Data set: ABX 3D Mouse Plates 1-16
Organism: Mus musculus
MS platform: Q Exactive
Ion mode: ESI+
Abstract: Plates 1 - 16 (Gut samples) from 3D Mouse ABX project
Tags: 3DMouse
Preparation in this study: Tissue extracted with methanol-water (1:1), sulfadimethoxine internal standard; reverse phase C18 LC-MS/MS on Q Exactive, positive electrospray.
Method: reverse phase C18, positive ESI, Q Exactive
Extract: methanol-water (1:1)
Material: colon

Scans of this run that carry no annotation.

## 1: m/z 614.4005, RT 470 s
[335.1653,136] [334.1593,999] [332.1443,173] [295.0992,56] [278.0985,50] [277.0899,118] [275.0740,141] [165.9718,42] [151.9773,43] [90.9478,55] [55.9349,135]

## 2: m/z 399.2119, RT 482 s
[399.2121,999] [156.1384,88] [57.0705,531] [54.9805,44]

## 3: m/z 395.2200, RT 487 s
[367.1997,113] [349.1902,578] [331.1782,999] [313.1671,342] [279.7714,70] [229.0739,73] [213.0420,82] [209.0842,98] [203.0217,343] [199.0272,135] [195.0675,72] [191.0215,119] [189.0062,894] [187.0267,256] [185.0100,79] [181.0525,227] [177.0061,430] [174.9904,787] [173.0111,674] [170.9947,81] [169.0269,73] [158.9957,358] [157.0162,104] [145.0158,256] [143.0000,92] [131.0005,238] [116.9847,118] [116.9722,325]

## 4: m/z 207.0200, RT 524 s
[184.0016,138] [165.9911,61] [165.1132,42] [156.9910,46] [133.9748,406] [116.9721,67] [115.9642,999]

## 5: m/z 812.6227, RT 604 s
[812.6207,999] [520.3984,74] [502.3390,126] [415.4485,70] [321.9635,80] [159.9046,61] [51.0603,55]

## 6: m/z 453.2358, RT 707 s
[453.2357,999] [421.2109,702] [297.0871,56] [249.9176,84] [156.9641,203] [124.9379,233] [90.9765,78] [80.9484,55] [74.0211,49] [64.9779,44] [62.9822,273]

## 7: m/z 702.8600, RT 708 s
[362.9271,147] [294.9388,46] [226.9519,999] [158.9643,588] [90.9768,513]

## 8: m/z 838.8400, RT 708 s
[430.9146,122] [362.9270,198] [294.9391,45] [226.9519,999] [158.9644,506] [90.9768,419]

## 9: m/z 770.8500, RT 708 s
[430.9138,72] [362.9268,168] [294.9388,42] [226.9519,999] [158.9643,551] [90.9767,508]
